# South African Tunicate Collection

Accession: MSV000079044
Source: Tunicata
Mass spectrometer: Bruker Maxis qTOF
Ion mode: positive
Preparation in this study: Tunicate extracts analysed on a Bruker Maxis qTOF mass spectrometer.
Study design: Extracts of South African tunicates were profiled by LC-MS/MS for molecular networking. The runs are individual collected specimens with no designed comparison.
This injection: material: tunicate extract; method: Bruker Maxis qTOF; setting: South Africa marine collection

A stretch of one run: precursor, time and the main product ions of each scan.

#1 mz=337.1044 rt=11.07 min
184.1715 / 81; 279.2806 / 79; 293.1702 / 72; 335.1676 / 65; 335.2188 / 95; 335.2298 / 57; 335.3303 / 61; 337.1044 / 999

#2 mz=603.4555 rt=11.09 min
179.0706 / 102; 207.0671 / 106; 215.0904 / 100; 226.0798 / 58; 243.1245 / 64; 263.1391 / 68; 378.1849 / 74; 433.2482 / 119
488.2999 / 46; 491.3127 / 67; 493.2711 / 49; 519.3745 / 52; 520.3738 / 97; 545.3730 / 66; 600.4299 / 69; 600.5521 / 62
601.4302 / 77; 603.4571 / 999

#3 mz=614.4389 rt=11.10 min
211.1130 / 52; 212.1709 / 55; 312.3001 / 33; 351.1933 / 37; 372.1757 / 63; 390.1850 / 165; 391.1889 / 66; 446.2516 / 64
481.3685 / 48; 502.3174 / 189; 502.3708 / 73; 503.3196 / 145; 612.5742 / 93; 612.8984 / 65; 614.4399 / 999

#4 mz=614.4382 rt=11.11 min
197.0033 / 15; 239.0578 / 22; 258.0753 / 14; 282.2841 / 15; 316.1174 / 25; 372.1806 / 25; 373.1821 / 20; 390.1898 / 138
391.1909 / 32; 392.1962 / 16; 428.2426 / 30; 446.2473 / 19; 447.2549 / 21; 502.3124 / 332; 503.3174 / 117; 504.3244 / 22
558.3760 / 33; 614.4399 / 999

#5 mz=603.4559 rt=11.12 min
161.0616 / 50; 186.0913 / 68; 207.0688 / 48; 215.1597 / 77; 225.0728 / 119; 243.0926 / 64; 267.2039 / 66; 463.3140 / 82
477.3140 / 64; 506.3803 / 69; 545.3895 / 65; 567.4956 / 79; 600.3630 / 51; 600.4294 / 75; 601.4006 / 69; 601.4665 / 73
603.4567 / 999

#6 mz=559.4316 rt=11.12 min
235.1582 / 73; 266.1030 / 71; 280.2749 / 75; 321.3123 / 53; 351.0494 / 71; 433.2883 / 55; 474.3453 / 80; 556.5479 / 115
557.0511 / 61; 557.3597 / 83; 557.4435 / 149; 559.4337 / 999

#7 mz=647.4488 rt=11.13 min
114.0551 / 14; 273.0843 / 14; 279.0805 / 14; 282.2787 / 14; 310.3107 / 14; 337.0998 / 23; 362.1997 / 13; 405.1888 / 23
423.2032 / 97; 424.1985 / 61; 517.3124 / 19; 535.3237 / 267; 536.3275 / 72; 537.3306 / 16; 628.6149 / 14; 630.6191 / 15
645.4866 / 15; 647.4514 / 999

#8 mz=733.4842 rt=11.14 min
184.0756 / 105; 205.0913 / 52; 242.2095 / 48; 279.0883 / 60; 297.0966 / 57; 449.2170 / 108; 561.3412 / 196; 562.3437 / 86
621.3621 / 83; 622.3745 / 49; 670.4197 / 57; 673.4597 / 155; 674.4666 / 127; 675.4663 / 93; 730.5856 / 54; 731.5186 / 77
731.5612 / 66; 733.4868 / 999

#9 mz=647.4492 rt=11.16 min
311.0753 / 19; 337.1075 / 27; 344.3334 / 30; 405.1884 / 41; 423.2013 / 84; 424.2095 / 57; 425.2069 / 15; 517.3156 / 62
535.3245 / 274; 536.3268 / 84; 537.3238 / 19; 538.3368 / 18; 598.5792 / 22; 610.5990 / 29; 630.6198 / 19; 631.6141 / 27
645.4990 / 40; 647.4512 / 999

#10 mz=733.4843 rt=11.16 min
132.9840 / 45; 184.0734 / 163; 262.0823 / 45; 279.0853 / 57; 449.2165 / 72; 466.2861 / 53; 509.2339 / 53; 561.3406 / 120
562.3436 / 128; 603.3585 / 45; 621.3611 / 129; 647.4542 / 89; 669.4415 / 48; 670.4257 / 53; 673.4640 / 145; 674.4606 / 63
730.5248 / 92; 733.4861 / 999

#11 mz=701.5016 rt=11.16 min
247.1365 / 67; 274.1430 / 164; 320.1432 / 122; 375.1894 / 99; 416.2304 / 92; 417.3673 / 56; 431.2526 / 109; 432.2359 / 92
459.3180 / 281; 460.3187 / 79; 528.3317 / 61; 588.3572 / 61; 589.3837 / 156; 665.4565 / 58; 669.4363 / 110; 698.5479 / 64
699.5474 / 71; 701.5035 / 999

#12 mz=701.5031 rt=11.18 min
184.0756 / 147; 228.1368 / 195; 256.1369 / 184; 302.1389 / 149; 320.1526 / 327; 321.1493 / 99; 376.2189 / 115; 459.3197 / 445
460.3195 / 136; 477.2559 / 100; 488.3019 / 181; 505.3253 / 116; 528.3632 / 95; 589.3799 / 242; 590.3829 / 130; 640.4577 / 142
699.6400 / 115; 701.5041 / 999

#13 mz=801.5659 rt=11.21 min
168.0888 / 70; 184.0722 / 272; 275.0912 / 82; 287.0873 / 49; 291.0912 / 48; 301.1748 / 72; 361.2749 / 54; 367.1596 / 94
392.1642 / 104; 621.4890 / 82; 745.4927 / 116; 798.5628 / 61; 798.6174 / 80; 799.5388 / 176; 801.5670 / 999

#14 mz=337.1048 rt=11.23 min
121.1012 / 68; 153.1300 / 81; 205.1898 / 50; 209.1881 / 56; 224.1318 / 55; 256.2669 / 123; 295.1874 / 81; 321.3065 / 98
335.1338 / 83; 335.1776 / 51; 335.2179 / 61; 335.3318 / 829; 337.1062 / 999

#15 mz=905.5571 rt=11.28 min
295.0893 / 100; 303.1266 / 217; 321.1309 / 88; 331.1158 / 227; 332.1242 / 162; 349.1302 / 219; 350.1281 / 143; 367.1315 / 87
406.1895 / 136; 423.2093 / 93; 486.2820 / 87; 790.4695 / 111; 845.5454 / 137; 901.6101 / 119; 902.5967 / 999; 903.5887 / 589
903.7163 / 87; 905.5573 / 789

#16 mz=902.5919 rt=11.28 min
285.1111 / 119; 296.1649 / 134; 303.1280 / 118; 321.1792 / 111; 331.1152 / 201; 342.1718 / 137; 343.1674 / 121; 349.1266 / 560
350.1302 / 118; 369.1646 / 125; 406.1807 / 191; 731.4579 / 188; 842.5769 / 303; 843.5660 / 111; 845.5308 / 158; 899.5841 / 265
900.5872 / 503; 902.5898 / 999

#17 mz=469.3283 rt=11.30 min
212.2056 / 60; 365.1385 / 53; 467.3411 / 35; 467.3733 / 106; 469.3295 / 999

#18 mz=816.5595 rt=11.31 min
184.0722 / 433; 213.0866 / 100; 223.0634 / 106; 259.0941 / 165; 287.0938 / 128; 288.0972 / 160; 305.1031 / 193; 316.1610 / 101
323.1144 / 422; 324.1154 / 136; 358.2057 / 98; 363.2218 / 110; 704.4398 / 229; 759.5004 / 219; 760.5073 / 193; 813.5568 / 350
814.5509 / 325; 816.5616 / 999

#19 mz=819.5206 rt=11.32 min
184.0735 / 398; 237.1108 / 88; 259.0997 / 83; 261.1140 / 104; 277.1082 / 83; 287.0903 / 125; 305.1028 / 200; 323.1130 / 310
323.1479 / 101; 361.1642 / 100; 379.1774 / 84; 647.3811 / 104; 756.5287 / 80; 759.5023 / 200; 760.5062 / 114; 816.5587 / 431
817.5621 / 387; 819.5225 / 999

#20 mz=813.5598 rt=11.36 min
146.9825 / 200; 184.0732 / 160; 185.0778 / 178; 288.1651 / 212; 293.1721 / 368; 323.1087 / 540; 338.1778 / 195; 362.1538 / 582
363.1651 / 185; 379.1805 / 205; 380.1708 / 195; 645.4139 / 257; 678.4989 / 180; 753.5350 / 316; 756.5420 / 340; 757.5414 / 286
759.5025 / 437; 813.5602 / 999

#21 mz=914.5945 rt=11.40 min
222.1350 / 60; 229.1403 / 52; 281.0957 / 58; 311.0042 / 53; 336.1493 / 52; 344.1907 / 64; 372.1894 / 59; 378.1977 / 78
400.1729 / 126; 411.2911 / 53; 419.1989 / 76; 474.2507 / 57; 742.4682 / 79; 854.5734 / 83; 855.5924 / 78; 911.5923 / 55
912.6398 / 51; 914.5994 / 999

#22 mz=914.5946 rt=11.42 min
233.0946 / 46; 326.1756 / 69; 336.1596 / 45; 354.1687 / 66; 372.1801 / 54; 382.1660 / 58; 400.1784 / 88; 418.1861 / 140
420.2062 / 55; 474.2605 / 48; 742.4576 / 53; 744.4662 / 53; 794.5504 / 52; 854.5781 / 66; 855.5833 / 79; 856.5885 / 100
911.5999 / 61; 914.5984 / 999

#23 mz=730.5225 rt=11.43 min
184.0730 / 146; 189.0908 / 143; 207.1019 / 151; 217.0856 / 246; 233.0818 / 171; 235.0997 / 205; 261.0772 / 216; 279.0867 / 999
280.0954 / 135; 297.0954 / 331; 561.3405 / 453; 562.3443 / 215; 617.3958 / 185; 618.4016 / 213; 621.3583 / 628; 673.4643 / 482
674.4706 / 261; 730.5255 / 669

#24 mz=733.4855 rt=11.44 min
189.0913 / 40; 207.1022 / 68; 233.0830 / 62; 235.0967 / 53; 261.0774 / 54; 279.0876 / 255; 280.0918 / 41; 297.0984 / 95
449.2124 / 46; 561.3395 / 88; 562.3436 / 52; 617.4034 / 43; 621.3615 / 62; 673.4644 / 152; 674.4692 / 70; 730.5214 / 74
731.5208 / 40; 733.4861 / 999

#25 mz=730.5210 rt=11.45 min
207.1020 / 307; 217.0861 / 190; 233.0802 / 229; 235.0968 / 194; 261.0762 / 356; 279.0863 / 957; 280.0884 / 290; 297.0950 / 436
353.1595 / 220; 561.3420 / 650; 618.3954 / 236; 621.3570 / 473; 622.3639 / 185; 673.4653 / 918; 674.4689 / 368; 727.5243 / 202
728.5103 / 222; 730.5222 / 999

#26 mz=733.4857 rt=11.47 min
207.1028 / 67; 233.0799 / 81; 235.0967 / 86; 261.0756 / 64; 279.0875 / 326; 280.0909 / 63; 297.0984 / 109; 561.3412 / 143
562.3436 / 42; 617.4006 / 49; 618.3948 / 37; 621.3609 / 69; 622.3667 / 37; 673.4659 / 241; 674.4674 / 60; 730.5215 / 138
731.5251 / 83; 733.4863 / 999

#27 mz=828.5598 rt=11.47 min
122.1129 / 76; 184.0737 / 85; 255.1992 / 87; 284.1647 / 84; 299.0593 / 99; 328.1605 / 101; 334.1647 / 89; 374.1587 / 131
375.1600 / 93; 389.1945 / 79; 455.1806 / 78; 656.4113 / 111; 717.4453 / 111; 768.5510 / 120; 770.5504 / 104; 825.5615 / 100
826.5768 / 112; 828.5605 / 999

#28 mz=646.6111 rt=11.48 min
188.1071 / 352; 190.1221 / 903; 191.1250 / 520; 235.1326 / 280; 245.1189 / 612; 286.1445 / 999; 287.1484 / 272; 304.1545 / 302
304.2983 / 272; 338.3403 / 280; 378.2336 / 314; 406.2195 / 800; 518.3469 / 559; 628.5911 / 628; 631.6299 / 375; 643.4709 / 272
643.5184 / 337; 646.6163 / 475

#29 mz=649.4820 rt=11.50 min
122.0967 / 566; 190.1223 / 281; 191.1228 / 182; 226.1193 / 221; 245.1177 / 428; 279.0901 / 248; 286.1454 / 311; 304.1561 / 520
322.1648 / 430; 323.1677 / 202; 332.2308 / 207; 337.1071 / 244; 350.1546 / 193; 378.2289 / 258; 628.5942 / 274; 646.6048 / 288
647.4459 / 585; 649.4857 / 999

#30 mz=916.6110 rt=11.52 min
296.1630 / 75; 314.1729 / 83; 321.1316 / 50; 322.1375 / 49; 342.1687 / 82; 360.1758 / 223; 378.1913 / 108; 382.1590 / 55
418.1791 / 77; 744.4460 / 68; 796.5745 / 49; 854.5759 / 126; 855.5742 / 66; 856.5876 / 120; 857.5945 / 91; 912.6316 / 101
914.5908 / 479; 916.6111 / 999

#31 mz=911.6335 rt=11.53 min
312.1609 / 267; 314.1785 / 267; 332.1755 / 271; 358.1581 / 352; 360.1870 / 271; 378.1959 / 464; 382.1696 / 369; 396.1958 / 243
400.1784 / 260; 477.3402 / 253; 553.3984 / 310; 684.4431 / 320; 804.4943 / 222; 854.5585 / 535; 855.5979 / 285; 856.5781 / 320
909.6366 / 693; 911.6317 / 999

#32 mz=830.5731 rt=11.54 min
277.1080 / 147; 288.1598 / 91; 295.1175 / 199; 334.1660 / 243; 335.1684 / 76; 352.1714 / 75; 374.1581 / 150; 656.4102 / 68
658.4326 / 103; 716.4370 / 78; 719.4490 / 61; 768.5381 / 182; 769.5371 / 112; 770.5538 / 163; 771.5596 / 74; 773.5091 / 80
828.5586 / 871; 830.5758 / 999

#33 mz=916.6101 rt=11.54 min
260.1727 / 84; 303.1243 / 166; 314.1774 / 93; 321.1354 / 150; 332.1808 / 158; 342.1683 / 105; 360.1826 / 123; 361.1896 / 86
378.1889 / 101; 744.4662 / 84; 748.4394 / 82; 796.5750 / 84; 856.5901 / 236; 857.5845 / 158; 912.6360 / 113; 913.6156 / 158
914.5942 / 514; 916.6129 / 999

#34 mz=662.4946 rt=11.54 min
130.0837 / 66; 273.2020 / 59; 313.1776 / 97; 336.1804 / 68; 420.3101 / 110; 421.3032 / 91; 438.2494 / 136; 531.4084 / 66
550.3741 / 120; 552.3708 / 93; 553.3952 / 146; 554.3959 / 62; 555.4061 / 89; 659.4613 / 136; 659.5171 / 64; 660.4711 / 65
660.6266 / 102; 662.4965 / 999

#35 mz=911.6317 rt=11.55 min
260.1759 / 285; 332.1898 / 280; 342.1714 / 345; 344.2205 / 275; 354.1630 / 336; 355.1742 / 280; 378.1873 / 336; 400.1770 / 509
415.2181 / 644; 438.2283 / 331; 572.3903 / 462; 744.4634 / 318; 854.5705 / 397; 855.6108 / 453; 856.5878 / 532; 857.6105 / 313
909.6216 / 546; 911.6353 / 999

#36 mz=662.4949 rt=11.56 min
115.0899 / 73; 130.1624 / 144; 336.1752 / 107; 341.9322 / 75; 366.2960 / 104; 377.3248 / 82; 420.3167 / 94; 421.3113 / 73
438.2475 / 91; 550.3758 / 239; 551.3935 / 82; 552.3575 / 82; 553.3902 / 226; 659.4651 / 87; 660.4371 / 70; 660.4833 / 111
660.6270 / 80; 662.4977 / 999

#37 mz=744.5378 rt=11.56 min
124.0948 / 84; 177.0974 / 106; 184.0761 / 107; 224.1109 / 83; 234.2385 / 86; 251.0946 / 154; 253.1059 / 93; 308.1555 / 82
313.0879 / 102; 460.2674 / 92; 518.2796 / 141; 630.3983 / 115; 632.4153 / 134; 633.4175 / 95; 688.5049 / 79; 709.3886 / 160
742.5237 / 503; 744.5404 / 999

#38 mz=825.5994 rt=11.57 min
184.0744 / 298; 270.1489 / 452; 288.1634 / 544; 289.1627 / 338; 295.1208 / 353; 314.1327 / 295; 334.1639 / 999; 352.1750 / 381
374.1627 / 320; 486.3627 / 314; 575.3717 / 317; 656.4131 / 424; 716.4570 / 304; 717.4280 / 335; 768.5416 / 427; 770.5568 / 759
822.5373 / 320; 825.5992 / 495

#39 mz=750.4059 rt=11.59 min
161.1003 / 67; 205.0877 / 142; 251.0933 / 421; 252.0944 / 131; 269.1034 / 76; 463.2254 / 71; 575.3551 / 69; 576.3603 / 95
635.3786 / 66; 647.4561 / 81; 687.4891 / 99; 709.3830 / 999; 710.3867 / 547; 711.3831 / 525; 712.3813 / 234; 746.5323 / 115
747.5039 / 916; 748.5090 / 560

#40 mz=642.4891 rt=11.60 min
163.0763 / 125; 179.0698 / 95; 181.0487 / 487; 207.0668 / 145; 209.0805 / 136; 235.0631 / 176; 253.0699 / 361; 309.1342 / 235
327.1457 / 251; 367.1300 / 96; 383.2099 / 245; 423.2029 / 128; 439.2776 / 113; 479.2678 / 102; 495.3362 / 153; 535.3242 / 999
591.3992 / 209; 640.4184 / 190

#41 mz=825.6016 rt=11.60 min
184.0653 / 263; 242.1559 / 268; 261.1543 / 257; 270.1516 / 351; 288.1613 / 382; 306.1740 / 357; 316.1576 / 422; 334.1664 / 999
352.1782 / 345; 598.4119 / 317; 658.4365 / 351; 710.5342 / 514; 716.4419 / 271; 718.4420 / 425; 768.5386 / 305; 770.5623 / 842
771.5532 / 462; 825.6056 / 811

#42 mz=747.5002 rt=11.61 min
205.0869 / 270; 223.0969 / 89; 233.0804 / 95; 251.0928 / 764; 252.0954 / 117; 269.1018 / 135; 463.2299 / 52; 575.3533 / 167
576.3612 / 49; 635.3757 / 108; 687.4794 / 164; 688.4817 / 57; 709.3790 / 307; 710.3824 / 120; 711.3776 / 85; 744.5357 / 161
745.5419 / 145; 747.5008 / 999

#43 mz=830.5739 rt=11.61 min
184.0744 / 51; 277.1100 / 56; 288.1613 / 86; 295.1178 / 80; 332.1505 / 55; 334.1658 / 196; 335.1643 / 126; 598.4095 / 64
658.4268 / 52; 659.4314 / 52; 710.5383 / 93; 718.4470 / 48; 768.5455 / 44; 770.5465 / 194; 771.5564 / 126; 772.5663 / 45
828.5629 / 237; 830.5718 / 999

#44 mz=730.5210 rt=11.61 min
205.0862 / 95; 230.1150 / 139; 266.1452 / 85; 294.1341 / 412; 295.1444 / 113; 321.2092 / 85; 365.1966 / 86; 391.2797 / 437
477.3176 / 267; 478.3187 / 123; 666.5265 / 156; 673.4682 / 119; 727.5001 / 120; 728.0019 / 170; 728.3910 / 85; 728.5131 / 190
728.9991 / 84; 730.5212 / 999

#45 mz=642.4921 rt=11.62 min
181.0519 / 183; 207.0634 / 217; 213.0756 / 145; 253.0689 / 155; 282.2781 / 147; 310.1479 / 128; 327.1404 / 225; 383.2058 / 234
384.2030 / 187; 423.1955 / 230; 440.2754 / 136; 455.3346 / 247; 456.3421 / 164; 479.2505 / 147; 535.3211 / 999; 639.5615 / 215
640.4335 / 145; 640.5678 / 170

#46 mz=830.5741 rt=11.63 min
249.1117 / 69; 277.1040 / 128; 286.1458 / 59; 288.1596 / 103; 295.1159 / 96; 306.1690 / 66; 316.1500 / 55; 332.1473 / 70
334.1633 / 152; 352.1751 / 52; 601.3804 / 61; 658.4218 / 127; 718.4477 / 85; 769.5557 / 55; 770.5481 / 170; 771.5646 / 77
828.5617 / 227; 830.5721 / 999

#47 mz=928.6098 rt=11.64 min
326.1809 / 109; 327.1833 / 68; 344.1848 / 58; 345.1869 / 74; 354.1667 / 71; 372.1761 / 160; 373.1875 / 79; 390.1904 / 341
391.1989 / 69; 408.2022 / 84; 481.3167 / 79; 648.5051 / 57; 696.4354 / 76; 756.4656 / 73; 868.5880 / 195; 869.5951 / 103
871.6127 / 84; 928.6109 / 999

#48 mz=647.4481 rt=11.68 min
137.0670 / 34; 193.0495 / 45; 211.0615 / 69; 212.0683 / 33; 213.0793 / 66; 338.3329 / 33; 405.1926 / 45; 423.1977 / 110
424.2017 / 34; 475.3017 / 85; 477.3169 / 62; 535.3231 / 117; 536.3243 / 79; 589.4447 / 54; 599.5759 / 34; 628.6003 / 36
645.4930 / 46; 647.4506 / 999

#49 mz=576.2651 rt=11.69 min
267.1593 / 44; 347.0928 / 45; 429.6737 / 46; 457.2847 / 51; 479.1763 / 69; 519.2067 / 376; 520.2031 / 98; 521.2051 / 267
522.2026 / 64; 535.2405 / 999; 536.2471 / 363; 537.2391 / 417; 538.2442 / 268; 539.2401 / 72; 553.2521 / 58; 565.4309 / 49
573.4170 / 134; 574.4318 / 69

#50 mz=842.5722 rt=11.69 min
122.0989 / 76; 254.1566 / 60; 264.0885 / 61; 300.1609 / 221; 309.1395 / 68; 318.1691 / 108; 328.1579 / 71; 346.1649 / 289
347.1641 / 126; 610.3972 / 76; 670.4286 / 133; 722.5281 / 69; 730.4583 / 61; 731.4857 / 81; 782.5502 / 126; 839.6049 / 57
839.6467 / 57; 842.5743 / 999

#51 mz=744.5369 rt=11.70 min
187.0758 / 91; 205.0845 / 172; 223.0980 / 73; 233.0804 / 183; 251.0930 / 487; 262.1452 / 79; 269.1022 / 406; 308.1521 / 152
463.2296 / 73; 572.3939 / 80; 575.3559 / 175; 632.4106 / 96; 635.3760 / 79; 684.5188 / 183; 685.5211 / 72; 687.4807 / 232
742.5208 / 199; 744.5374 / 999

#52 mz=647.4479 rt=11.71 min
193.0482 / 30; 211.0613 / 149; 363.1758 / 106; 364.1804 / 31; 423.1963 / 75; 424.2026 / 35; 474.2988 / 35; 475.3018 / 75
476.3095 / 44; 535.3258 / 110; 535.4610 / 27; 536.3256 / 52; 587.4345 / 29; 588.4371 / 29; 630.6210 / 46; 631.6186 / 29
645.4958 / 49; 647.4504 / 999

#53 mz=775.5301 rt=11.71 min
184.0744 / 94; 244.1289 / 41; 292.8596 / 42; 533.2759 / 58; 534.2823 / 51; 549.7833 / 41; 551.2825 / 67; 582.5119 / 46
607.3351 / 34; 645.3970 / 73; 647.4084 / 52; 663.4069 / 216; 664.4103 / 84; 665.4071 / 39; 772.5015 / 44; 772.6328 / 39
773.5470 / 69; 775.5309 / 999

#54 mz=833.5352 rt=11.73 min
184.0677 / 188; 231.1040 / 146; 249.1120 / 195; 259.0959 / 262; 277.1049 / 362; 288.1587 / 102; 295.1198 / 440; 296.1224 / 102
302.1343 / 187; 346.1636 / 176; 476.3045 / 91; 478.3118 / 92; 661.3951 / 104; 718.4478 / 93; 829.5980 / 135; 830.5819 / 433
831.5786 / 393; 833.5392 / 999

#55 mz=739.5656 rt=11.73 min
244.1329 / 532; 262.1483 / 350; 278.1289 / 411; 290.1407 / 350; 308.1482 / 848; 381.2261 / 311; 460.2630 / 376; 489.3194 / 432
550.4225 / 324; 570.3773 / 528; 572.3917 / 951; 575.4266 / 575; 630.3893 / 523; 632.4066 / 658; 684.5229 / 796; 723.5715 / 311
737.5151 / 420; 739.5565 / 999

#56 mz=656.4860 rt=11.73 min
105.0679 / 226; 179.0701 / 349; 197.0813 / 293; 207.0668 / 278; 225.0752 / 516; 226.0838 / 349; 273.1861 / 278; 307.0741 / 250
325.1016 / 325; 432.2338 / 333; 437.2162 / 496; 467.3381 / 440; 468.3420 / 420; 544.3647 / 341; 545.3661 / 238; 549.3436 / 999
653.5536 / 206; 656.4803 / 646

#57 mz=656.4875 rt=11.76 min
151.0751 / 217; 179.0716 / 291; 197.0826 / 144; 225.0772 / 999; 226.0803 / 153; 377.1973 / 201; 419.1952 / 158; 433.2465 / 125
437.2151 / 219; 467.3362 / 211; 468.3408 / 138; 489.3138 / 165; 544.3658 / 143; 545.3699 / 133; 546.3743 / 195; 547.3803 / 119
549.3420 / 584; 656.4879 / 604

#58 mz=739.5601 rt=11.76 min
168.0744 / 199; 216.1405 / 211; 251.0920 / 345; 262.1419 / 272; 272.1329 / 219; 308.1495 / 462; 309.1575 / 204; 391.2842 / 185
392.2954 / 180; 458.2524 / 221; 570.3845 / 185; 575.4268 / 792; 632.4092 / 384; 682.5023 / 311; 684.5143 / 270; 736.5336 / 328
737.5062 / 314; 739.5627 / 999

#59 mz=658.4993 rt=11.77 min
161.0606 / 162; 179.0714 / 442; 189.0552 / 130; 197.0813 / 163; 207.0656 / 343; 225.0768 / 999; 377.1941 / 225; 437.2146 / 197
467.3376 / 137; 489.3194 / 320; 490.3212 / 118; 544.3654 / 144; 546.3764 / 187; 549.3423 / 716; 550.3426 / 188; 601.4470 / 349
656.4884 / 390; 658.5029 / 699

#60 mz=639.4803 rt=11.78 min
130.0896 / 79; 161.0603 / 119; 179.0709 / 216; 180.0752 / 122; 197.0792 / 209; 207.0658 / 331; 208.0719 / 110; 225.0777 / 999
226.0802 / 165; 243.0867 / 289; 244.0870 / 77; 264.1254 / 92; 282.1306 / 107; 319.1867 / 81; 337.1989 / 115; 355.2139 / 243
467.3382 / 175; 468.3466 / 125
